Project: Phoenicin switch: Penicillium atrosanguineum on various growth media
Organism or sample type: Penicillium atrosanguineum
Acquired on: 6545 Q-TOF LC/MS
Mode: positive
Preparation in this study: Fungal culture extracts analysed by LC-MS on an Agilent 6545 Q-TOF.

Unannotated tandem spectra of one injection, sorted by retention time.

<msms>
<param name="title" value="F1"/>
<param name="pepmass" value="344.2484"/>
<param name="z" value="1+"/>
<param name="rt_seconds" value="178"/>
<mzs>69.071 72.082 86.097 108.052 132.101 182.041 185.164 199.179 213.159 213.219 213.820 227.174 230.151 231.170 268.165 277.090 300.097 327.114</mzs>
<intensities>1.4 2.0 22.0 2.0 3.8 1.2 57.1 2.6 100.0 1.5 1.1 5.0 2.8 12.3 1.8 1.4 1.0 1.0</intensities>
</msms>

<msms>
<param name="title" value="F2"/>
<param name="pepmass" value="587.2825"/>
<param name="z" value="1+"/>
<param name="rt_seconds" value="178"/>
<mzs>131.081 155.081 173.093 180.102 186.219 191.101 285.144 303.156 304.156 379.184 457.225 475.240 475.666 476.247 569.279 570.162 570.278 580.801</mzs>
<intensities>4.0 1.6 11.1 2.9 2.1 11.4 31.2 87.0 2.5 2.7 3.9 100.0 1.8 8.1 26.9 1.7 2.0 4.9</intensities>
</msms>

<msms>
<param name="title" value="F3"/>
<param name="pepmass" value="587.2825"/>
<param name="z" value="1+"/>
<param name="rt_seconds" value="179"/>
<mzs>59.049 114.054 131.079 173.092 191.102 285.143 303.155 304.157 397.195 457.220 475.239 476.237 539.137 569.280 570.286</mzs>
<intensities>2.1 2.0 4.3 16.8 8.7 63.5 64.2 5.5 2.5 2.5 100.0 3.0 2.8 36.1 2.1</intensities>
</msms>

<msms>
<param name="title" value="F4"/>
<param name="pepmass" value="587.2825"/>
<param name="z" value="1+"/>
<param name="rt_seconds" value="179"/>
<mzs>86.061 96.044 113.060 114.054 131.082 158.082 170.079 173.092 174.095 191.103 192.107 285.144 286.146 303.155 397.194 475.238 569.282 587.289</mzs>
<intensities>1.5 2.0 2.3 4.3 17.0 3.0 1.9 68.9 1.9 31.5 1.6 100.0 1.5 57.5 1.6 13.0 10.6 4.9</intensities>
</msms>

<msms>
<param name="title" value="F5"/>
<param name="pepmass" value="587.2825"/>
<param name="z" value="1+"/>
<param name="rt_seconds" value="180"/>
<mzs>131.083 173.092 191.100 285.145 303.156 309.131 397.194 459.518 474.142 474.225 475.238 475.486 476.244 569.280 569.915 570.294 578.212 587.291</mzs>
<intensities>0.8 4.9 3.5 7.2 24.3 0.7 2.2 1.2 0.5 0.6 29.0 0.6 2.8 8.4 0.5 0.8 0.6 100.0</intensities>
</msms>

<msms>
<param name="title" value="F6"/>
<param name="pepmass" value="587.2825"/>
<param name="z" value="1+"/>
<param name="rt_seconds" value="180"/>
<mzs>114.055 128.068 131.080 155.081 173.092 191.102 267.131 285.144 286.147 303.154 397.201 424.220 475.238 521.461 541.148 556.104 569.282 587.291</mzs>
<intensities>1.4 2.3 16.1 1.2 49.5 22.3 1.7 100.0 2.7 36.5 2.5 1.1 15.5 2.5 1.6 1.2 10.1 3.1</intensities>
</msms>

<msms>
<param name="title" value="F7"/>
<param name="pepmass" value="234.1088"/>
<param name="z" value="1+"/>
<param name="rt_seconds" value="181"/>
<mzs>70.065 107.049 120.085 127.062 128.071 135.042 149.093 150.088 162.079 168.137 177.090 185.057 206.113 216.100 234.112</mzs>
<intensities>0.6 41.3 0.5 0.6 33.9 1.4 0.6 1.3 0.8 0.6 0.8 0.8 1.0 0.7 100.0</intensities>
</msms>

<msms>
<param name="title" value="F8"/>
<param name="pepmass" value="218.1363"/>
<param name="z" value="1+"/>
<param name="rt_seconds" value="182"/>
<mzs>41.038 69.069 150.078 151.080 162.078 218.140</mzs>
<intensities>0.9 4.2 75.3 0.9 11.7 100.0</intensities>
</msms>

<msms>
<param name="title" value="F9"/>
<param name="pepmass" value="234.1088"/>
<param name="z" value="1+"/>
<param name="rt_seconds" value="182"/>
<mzs>55.018 104.007 107.049 127.062 128.070 159.081 178.085 206.117 234.112</mzs>
<intensities>0.6 0.7 30.2 0.6 37.4 1.2 0.7 0.9 100.0</intensities>
</msms>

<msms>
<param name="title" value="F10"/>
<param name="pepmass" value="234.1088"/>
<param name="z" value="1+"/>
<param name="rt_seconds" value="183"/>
<mzs>107.049 128.070 140.071 147.079 150.090 175.074 177.090 192.939 234.112</mzs>
<intensities>21.2 32.8 0.8 0.5 0.6 0.6 0.6 0.6 100.0</intensities>
</msms>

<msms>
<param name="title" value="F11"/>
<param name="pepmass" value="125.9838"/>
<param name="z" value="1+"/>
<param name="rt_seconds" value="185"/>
<mzs>40.969 40.986 56.966</mzs>
<intensities>100.0 15.6 4.3</intensities>
</msms>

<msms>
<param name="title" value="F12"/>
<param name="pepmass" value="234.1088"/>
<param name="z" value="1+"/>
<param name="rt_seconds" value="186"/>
<mzs>107.049 121.028 126.055 128.070 159.080 203.068 206.118 234.113</mzs>
<intensities>22.8 0.5 0.5 33.6 0.5 0.6 1.1 100.0</intensities>
</msms>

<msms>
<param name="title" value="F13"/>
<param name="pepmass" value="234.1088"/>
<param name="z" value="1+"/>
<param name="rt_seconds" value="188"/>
<mzs>97.027 100.075 107.049 128.070 159.080 203.069 206.116 234.112</mzs>
<intensities>0.5 0.6 22.5 33.0 0.7 0.6 1.0 100.0</intensities>
</msms>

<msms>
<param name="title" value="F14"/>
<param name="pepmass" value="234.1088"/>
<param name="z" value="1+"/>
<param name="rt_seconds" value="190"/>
<mzs>107.049 128.070 203.068 206.118 234.112</mzs>
<intensities>22.0 38.7 0.6 1.8 100.0</intensities>
</msms>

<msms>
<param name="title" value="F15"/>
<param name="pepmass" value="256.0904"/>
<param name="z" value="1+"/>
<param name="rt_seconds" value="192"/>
<mzs>71.990 100.075 106.050 120.044 130.063 140.915 148.075 150.091 196.880 209.111 210.110 238.105</mzs>
<intensities>12.9 9.4 15.2 17.2 10.3 9.6 60.1 3.2 4.9 23.7 52.2 100.0</intensities>
</msms>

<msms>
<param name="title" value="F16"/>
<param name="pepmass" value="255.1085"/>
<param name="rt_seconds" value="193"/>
<mzs>157.007 181.076 182.084 209.107 210.075 213.138 237.102 238.105 248.057 255.112</mzs>
<intensities>1.1 2.1 4.2 54.2 1.8 1.9 100.0 1.1 1.4 52.1</intensities>
</msms>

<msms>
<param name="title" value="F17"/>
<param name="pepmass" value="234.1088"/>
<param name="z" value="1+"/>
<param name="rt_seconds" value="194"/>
<mzs>77.039 107.049 128.070 185.059 192.939 206.116 234.112</mzs>
<intensities>1.0 23.4 34.8 0.6 1.2 0.8 100.0</intensities>
</msms>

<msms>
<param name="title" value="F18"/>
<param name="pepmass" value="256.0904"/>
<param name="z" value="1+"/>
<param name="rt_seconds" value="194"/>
<mzs>107.013 130.064 141.958 148.077 200.080 209.106 210.110</mzs>
<intensities>40.2 100.0 45.5 87.2 44.1 41.7 57.5</intensities>
</msms>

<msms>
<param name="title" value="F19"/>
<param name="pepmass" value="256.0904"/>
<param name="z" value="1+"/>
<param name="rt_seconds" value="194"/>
<mzs>84.959 106.068 120.045 128.017 130.069 154.046 170.931 202.045 209.106 210.111 238.105</mzs>
<intensities>12.1 21.3 21.4 4.0 7.9 8.7 14.7 11.9 17.1 35.9 100.0</intensities>
</msms>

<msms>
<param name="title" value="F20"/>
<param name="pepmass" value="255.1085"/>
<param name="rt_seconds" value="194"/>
<mzs>43.018 69.069 93.072 107.049 109.014 113.058 135.066 159.084 167.116 181.077 182.086 208.103 209.107 237.103</mzs>
<intensities>3.7 1.8 2.8 1.3 3.6 4.8 2.7 1.8 1.3 1.3 2.6 2.0 35.7 100.0</intensities>
</msms>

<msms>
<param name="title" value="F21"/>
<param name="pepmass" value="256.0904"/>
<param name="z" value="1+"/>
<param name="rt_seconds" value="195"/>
<mzs>108.052 170.932 233.103 241.058 256.094</mzs>
<intensities>5.0 1.4 3.3 9.3 100.0</intensities>
</msms>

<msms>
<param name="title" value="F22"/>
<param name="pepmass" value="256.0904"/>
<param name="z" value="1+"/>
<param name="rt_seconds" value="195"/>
<mzs>68.061 147.998 148.073 182.120 200.031 210.111 228.101 238.105 238.126</mzs>
<intensities>21.2 11.6 37.4 6.0 9.5 37.5 11.4 100.0 3.9</intensities>
</msms>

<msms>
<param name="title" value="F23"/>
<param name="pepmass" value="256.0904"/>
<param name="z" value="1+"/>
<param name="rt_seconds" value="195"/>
<mzs>56.964 64.988 68.984 76.020 95.049 106.068 113.984 120.044 128.951 129.053 130.064 154.067 182.082 183.087 184.095 194.078 196.094 210.110</mzs>
<intensities>50.2 8.7 12.8 13.6 13.5 12.0 37.5 29.3 11.4 18.6 47.6 45.2 51.3 27.1 39.6 41.3 23.9 100.0</intensities>
</msms>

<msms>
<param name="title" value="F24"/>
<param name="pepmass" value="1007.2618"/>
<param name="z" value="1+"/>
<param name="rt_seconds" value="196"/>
<mzs>235.956 453.040 471.039 536.220 625.119 737.172 761.915 849.227 939.290 939.695 939.959 940.288 940.479 940.680 944.297 961.268 962.283 1007.270</mzs>
<intensities>2.6 2.8 3.2 2.4 4.2 3.4 1.4 1.4 100.0 2.4 1.7 18.1 2.1 1.5 2.3 28.2 4.3 4.6</intensities>
</msms>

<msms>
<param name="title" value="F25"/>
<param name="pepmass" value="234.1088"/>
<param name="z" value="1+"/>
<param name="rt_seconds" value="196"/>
<mzs>107.049 113.906 128.070 131.087 189.003 192.943 203.068 206.117 216.034 232.095 234.112</mzs>
<intensities>31.8 0.5 35.7 0.8 0.7 0.8 0.8 2.3 0.6 0.9 100.0</intensities>
</msms>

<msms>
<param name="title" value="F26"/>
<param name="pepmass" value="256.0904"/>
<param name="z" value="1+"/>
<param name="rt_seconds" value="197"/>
<mzs>186.085 238.094 256.094</mzs>
<intensities>3.6 6.1 100.0</intensities>
</msms>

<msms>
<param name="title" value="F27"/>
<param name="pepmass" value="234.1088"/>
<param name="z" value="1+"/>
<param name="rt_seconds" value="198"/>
<mzs>99.024 107.049 107.984 119.050 122.031 128.070 159.082 175.058 177.089 189.036 192.940 193.217 206.118 234.112</mzs>
<intensities>1.8 29.5 1.0 1.6 0.6 39.2 0.9 1.4 2.5 2.6 2.7 0.5 2.8 100.0</intensities>
</msms>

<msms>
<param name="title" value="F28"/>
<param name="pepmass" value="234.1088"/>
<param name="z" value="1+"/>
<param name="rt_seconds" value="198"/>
<mzs>55.052 86.060 99.068 100.075 107.049 114.054 121.062 126.055 127.065 128.070 141.068 149.067 157.067 166.068 175.076 192.943 206.118 234.112</mzs>
<intensities>2.3 2.4 2.1 3.0 100.0 2.0 2.4 2.7 2.5 52.1 1.4 1.6 2.1 2.3 1.4 2.0 12.1 5.4</intensities>
</msms>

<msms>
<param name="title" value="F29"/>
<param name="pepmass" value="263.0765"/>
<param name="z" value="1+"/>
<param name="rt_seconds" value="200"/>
<mzs>55.053 65.039 71.069 82.998 93.070 129.065 140.047 152.062 163.053 166.066 189.055 190.064 192.082 206.083 216.068 217.076 218.085 219.091</mzs>
<intensities>2.9 3.2 3.3 3.0 4.4 6.0 4.0 3.9 3.2 3.5 6.4 16.5 2.8 5.2 24.8 100.0 46.6 40.0</intensities>
</msms>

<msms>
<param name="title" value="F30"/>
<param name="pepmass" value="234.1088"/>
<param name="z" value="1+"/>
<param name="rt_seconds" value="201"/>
<mzs>74.059 99.985 107.048 108.996 125.036 128.070 150.090 174.971 192.937 216.084 234.112</mzs>
<intensities>3.4 5.6 11.8 2.8 4.6 42.8 4.5 5.3 11.5 5.2 100.0</intensities>
</msms>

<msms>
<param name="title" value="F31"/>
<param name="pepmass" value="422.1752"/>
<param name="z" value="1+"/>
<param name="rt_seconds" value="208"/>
<mzs>81.045 109.064 191.056 192.064 330.075 343.149 353.112 354.119 416.151</mzs>
<intensities>2.5 2.8 2.7 100.0 4.1 1.9 52.0 10.0 4.2</intensities>
</msms>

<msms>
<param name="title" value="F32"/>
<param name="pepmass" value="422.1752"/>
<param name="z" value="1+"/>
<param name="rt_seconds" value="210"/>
<mzs>108.056 113.034 120.078 191.056 192.064 193.072 193.154 205.072 309.137 335.097 340.993 352.099 353.111 354.119 404.172 405.176 406.101</mzs>
<intensities>5.8 5.1 5.1 6.7 100.0 6.0 3.2 2.7 3.7 3.1 4.2 7.0 60.1 9.7 5.0 2.5 3.3</intensities>
</msms>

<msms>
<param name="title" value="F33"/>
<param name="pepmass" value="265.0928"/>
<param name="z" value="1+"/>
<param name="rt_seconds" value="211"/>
<mzs>84.081 107.085 115.052 140.048 142.065 151.057 152.062 167.060 179.073 180.083 205.076 206.084 207.092 218.083 219.090 221.073 245.068 247.088</mzs>
<intensities>1.6 2.2 1.7 12.8 2.0 2.0 3.1 27.7 2.8 1.7 29.3 100.0 11.1 6.6 31.2 2.2 1.5 6.1</intensities>
</msms>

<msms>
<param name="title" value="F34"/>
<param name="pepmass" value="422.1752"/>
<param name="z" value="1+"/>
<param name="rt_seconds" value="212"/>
<mzs>118.086 171.202 190.045 191.054 192.062 219.149 318.098 329.108 353.110 353.319 354.117 379.131 380.916 381.138 386.168 404.168 419.804 420.037</mzs>
<intensities>12.0 3.5 13.4 3.1 100.0 14.6 6.5 13.4 61.2 3.6 8.2 13.0 5.7 6.1 4.4 9.0 5.9 2.6</intensities>
</msms>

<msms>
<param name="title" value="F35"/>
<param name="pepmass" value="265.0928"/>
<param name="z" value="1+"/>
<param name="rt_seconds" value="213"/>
<mzs>115.055 140.049 152.062 153.069 167.061 179.074 182.083 193.078 205.075 206.083 207.091 218.082 219.092 220.092 230.083 235.081 247.086 248.095</mzs>
<intensities>3.4 12.1 2.3 1.9 45.3 2.2 2.5 2.4 21.6 100.0 13.9 5.4 33.3 2.1 2.2 2.3 9.6 2.1</intensities>
</msms>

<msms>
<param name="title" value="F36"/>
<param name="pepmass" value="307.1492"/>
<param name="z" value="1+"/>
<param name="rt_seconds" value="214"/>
<mzs>74.024 86.095 107.049 119.084 161.056 187.039 212.140 256.146 263.017 271.132 289.144 307.149</mzs>
<intensities>18.0 10.7 34.5 12.1 6.5 23.7 4.4 9.7 14.7 10.5 34.8 100.0</intensities>
</msms>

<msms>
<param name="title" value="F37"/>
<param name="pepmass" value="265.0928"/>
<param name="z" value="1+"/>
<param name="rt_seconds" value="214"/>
<mzs>114.044 132.082 140.049 151.055 153.047 167.060 168.066 180.080 193.078 205.075 206.083 207.088 208.063 208.132 218.082 219.092 247.088 248.095</mzs>
<intensities>3.1 2.2 10.5 2.3 2.8 25.7 2.9 3.0 3.3 19.0 100.0 6.3 2.5 2.3 6.0 35.1 6.7 2.4</intensities>
</msms>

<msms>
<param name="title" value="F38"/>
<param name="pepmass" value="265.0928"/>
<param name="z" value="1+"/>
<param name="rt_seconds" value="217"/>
<mzs>69.034 70.063 81.045 128.046 135.046 140.051 151.040 167.060 167.147 178.053 180.078 193.079 195.057 205.077 206.083 207.091 218.081 219.091</mzs>
<intensities>4.2 3.2 5.0 4.1 3.8 7.6 2.7 39.3 2.8 2.8 3.9 5.6 3.6 31.4 100.0 12.4 3.2 35.0</intensities>
</msms>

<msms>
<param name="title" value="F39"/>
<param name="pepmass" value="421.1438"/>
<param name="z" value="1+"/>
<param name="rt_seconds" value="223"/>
<mzs>147.054 183.091 205.058 213.102 217.056 229.095 257.091 258.097 313.142 332.100 341.135 343.142 351.114 370.351 375.148 385.129 403.139 421.150</mzs>
<intensities>11.9 2.1 1.8 3.6 2.8 5.6 100.0 4.2 2.0 10.8 5.8 2.6 2.9 3.1 2.3 3.0 24.7 2.2</intensities>
</msms>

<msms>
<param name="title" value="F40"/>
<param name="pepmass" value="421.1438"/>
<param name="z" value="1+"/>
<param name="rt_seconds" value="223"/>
<mzs>147.055 169.074 171.093 173.071 183.091 185.105 186.219 199.085 211.084 213.103 217.062 229.097 257.091 258.096 286.098 299.124 313.142 332.099</mzs>
<intensities>12.3 4.1 2.0 2.9 5.7 4.4 2.2 3.2 10.6 5.5 3.0 47.9 100.0 2.1 3.8 1.9 2.2 3.0</intensities>
</msms>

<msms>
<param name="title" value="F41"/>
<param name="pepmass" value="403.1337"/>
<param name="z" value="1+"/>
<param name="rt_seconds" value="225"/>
<mzs>147.056 148.056 171.062 217.059 229.100 257.092 257.148 258.091 332.111 345.784 366.136</mzs>
<intensities>27.3 9.1 3.9 12.3 8.2 100.0 8.9 4.6 5.3 7.6 13.7</intensities>
</msms>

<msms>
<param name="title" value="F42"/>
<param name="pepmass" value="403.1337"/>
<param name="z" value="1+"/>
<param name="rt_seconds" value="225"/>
<mzs>81.997 91.053 107.049 124.037 128.067 147.054 168.082 169.074 171.091 183.092 188.071 192.090 209.090 211.085 229.094 232.095 257.092 286.096</mzs>
<intensities>28.0 14.6 13.9 27.4 13.3 28.2 37.2 100.0 14.7 99.3 16.3 19.2 16.6 79.9 78.8 18.2 18.9 15.7</intensities>
</msms>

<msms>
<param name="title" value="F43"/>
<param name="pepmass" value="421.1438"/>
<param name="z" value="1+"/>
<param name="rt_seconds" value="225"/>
<mzs>86.097 147.056 147.112 168.082 169.075 173.070 183.092 185.107 187.050 199.084 205.061 211.085 217.057 229.097 239.085 257.092 286.097 332.101</mzs>
<intensities>1.6 10.5 2.1 2.0 3.1 3.4 4.5 2.2 1.7 3.7 3.0 6.8 4.2 29.7 1.6 100.0 5.2 1.8</intensities>
</msms>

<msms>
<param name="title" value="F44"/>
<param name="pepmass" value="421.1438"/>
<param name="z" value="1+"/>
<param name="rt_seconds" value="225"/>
<mzs>102.033 147.055 157.076 158.095 167.061 168.080 169.076 171.055 171.094 183.092 185.106 187.088 193.073 211.086 217.062 229.098 230.103 286.097</mzs>
<intensities>5.7 35.1 9.1 4.7 15.1 14.9 100.0 5.2 12.0 68.4 32.0 7.0 8.8 47.1 7.5 71.5 4.8 8.2</intensities>
</msms>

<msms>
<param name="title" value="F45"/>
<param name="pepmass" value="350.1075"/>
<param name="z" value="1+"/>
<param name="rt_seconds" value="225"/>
<mzs>102.031 120.044 130.067 132.046 147.053 158.061 176.070 186.163 199.051 204.065 235.079 288.112 332.100</mzs>
<intensities>22.6 30.3 57.2 41.6 100.0 18.5 26.5 7.8 68.5 96.7 3.1 45.1 64.6</intensities>
</msms>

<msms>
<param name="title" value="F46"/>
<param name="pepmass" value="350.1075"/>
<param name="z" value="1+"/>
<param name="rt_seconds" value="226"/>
<mzs>120.044 121.095 130.064 132.046 132.082 147.054 158.061 160.076 173.070 176.070 197.123 199.051 204.074 205.061 217.058 232.970 247.086 335.104</mzs>
<intensities>48.6 11.3 100.0 6.1 14.1 70.7 38.1 15.3 11.3 22.9 11.8 55.0 4.4 8.1 7.8 17.7 9.5 12.4</intensities>
</msms>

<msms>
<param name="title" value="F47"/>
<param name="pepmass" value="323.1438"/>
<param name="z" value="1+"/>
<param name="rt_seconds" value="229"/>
<mzs>95.085 99.082 175.040 189.055 191.033 193.049 201.124 205.049 217.051 259.131 261.149 269.117 287.128 305.138 306.138</mzs>
<intensities>2.4 1.5 2.5 1.2 2.5 4.4 1.4 1.6 1.7 3.3 3.2 18.1 100.0 56.7 1.6</intensities>
</msms>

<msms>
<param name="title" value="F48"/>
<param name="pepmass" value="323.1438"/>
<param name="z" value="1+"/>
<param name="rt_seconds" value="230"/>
<mzs>95.085 175.039 187.039 193.049 205.050 207.064 217.047 259.133 261.147 269.117 287.128 288.129 305.138 323.149</mzs>
<intensities>1.0 1.8 0.6 2.7 0.7 1.7 0.7 1.1 1.7 7.4 54.2 0.9 24.1 100.0</intensities>
</msms>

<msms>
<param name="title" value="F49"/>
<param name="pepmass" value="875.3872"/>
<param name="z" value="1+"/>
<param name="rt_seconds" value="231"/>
<mzs>195.072 203.113 212.075 246.134 279.094 285.144 291.132 307.126 419.180 479.211 495.206 563.225 573.247 591.263 592.266 687.318 703.314 858.391</mzs>
<intensities>3.5 3.6 3.7 2.5 5.8 2.4 2.9 52.5 6.8 4.8 2.5 4.8 2.7 100.0 3.3 2.5 3.6 3.2</intensities>
</msms>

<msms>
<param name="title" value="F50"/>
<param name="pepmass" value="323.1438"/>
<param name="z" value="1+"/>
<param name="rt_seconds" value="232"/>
<mzs>67.054 81.069 95.085 113.096 175.039 189.054 193.050 205.048 207.065 217.048 259.130 261.148 269.117 287.128 288.130 305.138</mzs>
<intensities>1.0 1.0 1.9 1.0 3.0 1.1 6.2 1.2 1.0 1.9 3.0 2.6 18.0 100.0 1.7 46.3</intensities>
</msms>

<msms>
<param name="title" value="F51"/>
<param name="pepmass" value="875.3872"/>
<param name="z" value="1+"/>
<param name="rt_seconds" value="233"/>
<mzs>195.115 279.091 290.124 307.126 308.133 419.176 464.197 479.213 495.209 563.231 573.251 574.255 575.265 591.263 592.265 703.317 748.336 858.393</mzs>
<intensities>2.3 2.6 3.7 42.0 4.0 8.9 4.5 6.3 2.4 5.3 3.2 5.1 2.3 100.0 7.3 2.2 2.1 4.2</intensities>
</msms>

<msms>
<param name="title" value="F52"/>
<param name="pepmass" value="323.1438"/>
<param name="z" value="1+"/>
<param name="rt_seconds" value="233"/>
<mzs>95.085 109.102 127.053 175.038 191.034 193.049 205.052 207.062 243.100 259.133 261.148 269.117 287.128 305.138 306.137</mzs>
<intensities>2.7 1.2 1.1 3.6 1.0 5.3 1.5 1.2 1.4 2.3 2.9 11.6 100.0 46.6 1.2</intensities>
</msms>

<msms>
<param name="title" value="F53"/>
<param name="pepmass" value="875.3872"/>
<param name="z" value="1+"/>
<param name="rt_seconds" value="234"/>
<mzs>85.076 108.041 136.036 265.108 279.096 307.128 419.180 464.190 479.207 495.206 556.215 563.234 574.260 591.263 592.267 703.314 748.350 858.397</mzs>
<intensities>2.4 4.5 4.3 2.7 6.5 48.7 12.3 2.7 5.9 4.3 2.6 2.7 3.5 100.0 5.5 2.8 3.4 5.0</intensities>
</msms>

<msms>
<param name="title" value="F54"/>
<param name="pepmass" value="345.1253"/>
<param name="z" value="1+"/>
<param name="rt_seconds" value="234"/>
<mzs>43.054 105.070 171.148 189.057 192.069 221.042 245.191 267.102 272.022 280.119 283.128 291.046 309.110 327.119 328.124 345.129</mzs>
<intensities>2.6 9.4 3.1 1.9 2.9 9.1 4.9 3.6 4.3 4.9 27.4 7.2 39.3 100.0 2.6 15.4</intensities>
</msms>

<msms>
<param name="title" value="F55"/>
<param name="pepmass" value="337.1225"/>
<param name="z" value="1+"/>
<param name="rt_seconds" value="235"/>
<mzs>93.073 95.050 175.039 187.036 189.017 193.053 194.114 252.057 255.033 255.101 273.111 283.090 291.140 296.029 296.054 301.107 319.117 320.120</mzs>
<intensities>1.7 1.6 2.5 2.6 2.9 1.5 1.7 1.5 6.4 5.9 4.2 3.8 1.9 2.6 1.5 38.8 100.0 4.0</intensities>
</msms>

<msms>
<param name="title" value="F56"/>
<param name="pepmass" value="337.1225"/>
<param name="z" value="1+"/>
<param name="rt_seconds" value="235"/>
<mzs>123.081 169.101 175.040 189.017 189.055 199.038 203.034 217.050 227.105 255.030 255.101 257.114 265.084 273.112 283.096 301.107 319.117 337.127</mzs>
<intensities>3.0 4.4 15.0 18.4 4.3 6.3 7.9 8.0 6.8 5.8 38.4 8.3 7.6 26.0 27.8 100.0 45.4 4.4</intensities>
</msms>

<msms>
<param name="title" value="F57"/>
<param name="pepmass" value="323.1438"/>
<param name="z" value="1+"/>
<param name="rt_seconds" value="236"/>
<mzs>81.070 95.085 109.100 175.038 187.037 189.054 193.049 199.039 203.033 203.069 205.049 217.048 227.067 259.132 269.117 287.127 305.139 323.147</mzs>
<intensities>2.8 8.5 4.8 15.6 2.8 9.5 3.9 4.1 4.4 4.3 2.2 2.9 4.6 6.1 25.4 100.0 8.6 4.5</intensities>
</msms>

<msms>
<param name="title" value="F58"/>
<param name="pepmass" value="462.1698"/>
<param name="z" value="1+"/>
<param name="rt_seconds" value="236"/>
<mzs>120.044 171.090 198.976 199.086 200.096 201.068 215.080 228.077 229.061 239.060 240.076 246.086 256.107 258.091 340.031 426.154 427.136 444.164</mzs>
<intensities>2.1 4.8 1.0 100.0 1.0 1.9 1.9 14.0 4.5 1.2 1.5 13.4 4.0 1.2 1.2 5.4 1.3 6.0</intensities>
</msms>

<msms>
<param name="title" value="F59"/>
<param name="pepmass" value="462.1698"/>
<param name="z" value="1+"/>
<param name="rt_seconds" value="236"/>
<mzs>120.043 127.054 130.063 144.080 146.060 147.055 154.066 169.074 171.091 172.093 183.088 199.049 199.086 200.083 214.028 228.075 228.111 380.147</mzs>
<intensities>1.6 1.6 2.6 5.0 2.1 1.8 2.6 2.7 100.0 2.9 2.9 3.9 39.0 2.8 1.8 11.8 2.1 4.6</intensities>
</msms>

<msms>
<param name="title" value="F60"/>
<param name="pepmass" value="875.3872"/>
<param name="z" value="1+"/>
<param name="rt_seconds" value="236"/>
<mzs>135.038 151.070 178.048 248.089 263.133 307.125 375.177 401.164 419.180 461.197 479.206 547.272 574.254 591.264 592.266 779.317 858.403 875.400</mzs>
<intensities>3.9 2.8 3.1 2.6 3.0 22.1 4.3 3.3 5.5 2.9 5.7 2.7 3.3 63.9 3.9 3.6 3.8 100.0</intensities>
</msms>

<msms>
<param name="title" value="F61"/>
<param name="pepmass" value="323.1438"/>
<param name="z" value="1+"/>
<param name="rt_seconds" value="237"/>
<mzs>95.085 175.036 187.037 189.055 193.049 199.041 207.066 215.071 217.047 259.132 261.148 269.117 279.153 287.127 288.133 305.138 306.141 323.148</mzs>
<intensities>0.8 4.3 1.0 1.8 2.8 0.9 1.9 1.8 0.9 2.4 1.6 9.6 1.2 50.0 2.1 33.1 1.2 100.0</intensities>
</msms>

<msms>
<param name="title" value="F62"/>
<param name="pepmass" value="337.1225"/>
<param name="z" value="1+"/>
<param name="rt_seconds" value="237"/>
<mzs>121.027 155.142 165.054 205.044 234.115 245.077 255.062 255.107 260.100 278.108 283.094 284.063 288.105 294.090 301.106 302.110 305.139 319.118</mzs>
<intensities>2.8 9.0 6.7 4.0 8.8 4.1 5.3 2.7 12.3 1.9 26.8 9.0 3.8 9.4 55.6 13.1 3.4 100.0</intensities>
</msms>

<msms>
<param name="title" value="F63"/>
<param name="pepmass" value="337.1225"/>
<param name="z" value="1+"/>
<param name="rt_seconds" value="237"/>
<mzs>81.070 99.079 119.048 159.117 187.116 189.018 217.049 229.047 255.032 255.101 257.120 259.091 273.110 283.096 301.107 319.118 319.182 337.123</mzs>
<intensities>4.2 3.4 3.6 5.2 3.7 11.7 5.7 3.9 8.0 15.4 4.2 5.7 20.9 33.0 100.0 33.0 5.7 3.4</intensities>
</msms>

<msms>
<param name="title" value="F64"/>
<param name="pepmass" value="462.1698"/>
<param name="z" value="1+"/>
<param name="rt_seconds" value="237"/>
<mzs>199.087 214.119 228.079 246.087 258.085 289.131 398.152 426.157 426.844 427.165 441.151 444.166 444.350 444.801 444.999 445.050 445.169 462.175</mzs>
<intensities>28.1 3.0 11.3 14.0 1.7 2.0 1.1 8.2 1.0 2.3 3.6 100.0 1.7 2.6 1.5 2.6 5.3 5.8</intensities>
</msms>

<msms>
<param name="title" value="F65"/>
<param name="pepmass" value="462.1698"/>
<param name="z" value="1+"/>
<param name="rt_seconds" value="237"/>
<mzs>140.067 171.092 187.088 199.060 199.087 200.087 216.084 228.076 228.112 239.077 240.077 246.087 256.107 344.144 375.071 444.168 445.137 445.173</mzs>
<intensities>3.1 10.8 4.5 2.0 100.0 5.2 3.1 16.9 7.7 3.0 6.5 33.2 7.9 3.1 3.1 5.5 2.1 2.0</intensities>
</msms>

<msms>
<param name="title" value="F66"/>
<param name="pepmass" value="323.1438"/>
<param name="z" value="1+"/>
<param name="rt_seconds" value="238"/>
<mzs>69.068 81.069 175.040 187.036 189.053 193.049 205.050 207.067 217.050 231.101 259.133 269.117 270.119 277.143 279.162 287.127 288.130 305.138</mzs>
<intensities>1.7 1.2 7.1 1.1 2.4 8.1 1.7 2.2 1.6 1.5 5.7 15.2 1.6 2.4 1.4 100.0 3.3 65.3</intensities>
</msms>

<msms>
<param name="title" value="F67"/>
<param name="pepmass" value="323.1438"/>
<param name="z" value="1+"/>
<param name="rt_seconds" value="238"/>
<mzs>67.053 81.070 95.085 109.101 163.039 175.038 187.038 189.017 189.054 193.050 199.037 203.033 217.048 227.068 259.134 269.117 287.127 305.139</mzs>
<intensities>2.0 2.2 3.1 3.7 1.9 11.5 3.7 2.0 6.3 3.2 2.0 4.0 4.9 2.5 5.9 17.4 100.0 4.5</intensities>
</msms>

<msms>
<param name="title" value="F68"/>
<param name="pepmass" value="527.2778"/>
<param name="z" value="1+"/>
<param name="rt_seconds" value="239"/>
<mzs>72.080 136.077 171.149 196.095 199.143 263.140 317.192 329.149 362.207 363.204 428.217 469.675 510.212</mzs>
<intensities>1.8 2.6 6.2 1.7 10.8 2.5 1.5 100.0 21.7 1.1 4.0 1.1 1.2</intensities>
</msms>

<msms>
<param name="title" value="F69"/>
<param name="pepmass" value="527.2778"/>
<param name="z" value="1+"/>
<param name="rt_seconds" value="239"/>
<mzs>72.080 136.076 137.078 166.085 171.147 196.096 199.144 235.143 263.140 283.140 312.125 317.186 329.149 330.151 362.207 380.113 428.216 527.285</mzs>
<intensities>17.9 78.3 1.9 3.0 19.8 1.7 54.9 3.6 6.9 2.1 4.7 6.5 100.0 3.4 8.4 2.1 2.9 8.3</intensities>
</msms>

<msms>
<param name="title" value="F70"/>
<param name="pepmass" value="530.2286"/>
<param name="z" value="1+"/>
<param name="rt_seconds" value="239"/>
<mzs>150.090 164.078 196.095 227.146 243.101 261.109 294.137 317.142 358.156 398.197 415.198 416.203 476.214 484.199 494.218 512.190 512.230 513.232</mzs>
<intensities>7.1 7.0 13.3 7.1 9.0 20.6 5.0 9.6 6.6 13.1 100.0 11.6 10.9 6.1 38.4 9.6 45.1 10.7</intensities>
</msms>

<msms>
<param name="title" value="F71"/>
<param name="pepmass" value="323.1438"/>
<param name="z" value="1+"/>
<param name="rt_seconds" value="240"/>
<mzs>95.084 109.100 113.093 133.061 175.040 187.037 189.052 193.049 207.067 219.067 227.074 229.089 259.133 269.116 277.142 279.156 287.127 305.138</mzs>
<intensities>3.4 1.6 1.4 1.4 4.1 1.6 2.1 7.2 3.4 1.9 1.4 2.3 8.0 11.4 3.6 1.9 100.0 77.1</intensities>
</msms>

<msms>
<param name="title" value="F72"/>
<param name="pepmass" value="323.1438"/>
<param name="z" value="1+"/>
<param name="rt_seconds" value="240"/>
<mzs>67.054 95.085 109.101 175.039 187.038 189.054 191.033 193.050 201.055 203.033 213.055 217.048 227.068 259.131 269.117 287.127 305.138 323.148</mzs>
<intensities>2.6 4.6 3.4 17.6 3.3 7.5 3.4 5.2 2.5 3.3 2.3 3.2 3.2 4.6 14.1 100.0 7.0 2.5</intensities>
</msms>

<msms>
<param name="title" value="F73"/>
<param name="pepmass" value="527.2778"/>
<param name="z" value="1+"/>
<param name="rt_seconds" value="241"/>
<mzs>70.063 72.080 121.064 136.075 137.081 166.086 167.068 171.149 199.144 235.144 263.140 312.125 317.186 329.148 330.154 362.208 428.216 453.187</mzs>
<intensities>2.3 13.2 4.2 64.9 2.5 6.8 3.5 17.0 45.0 2.5 13.6 2.7 10.7 100.0 3.2 6.2 3.4 2.7</intensities>
</msms>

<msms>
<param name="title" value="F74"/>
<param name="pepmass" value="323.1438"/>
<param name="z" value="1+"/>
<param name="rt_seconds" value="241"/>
<mzs>55.055 81.070 97.100 119.084 171.112 175.037 194.049 199.039 203.033 203.073 207.067 259.135 269.117 279.153 287.049 287.127 305.137 323.148</mzs>
<intensities>1.6 2.4 1.3 1.3 1.3 3.3 1.1 1.3 1.8 1.7 2.7 5.5 8.0 1.9 1.1 51.7 46.2 100.0</intensities>
</msms>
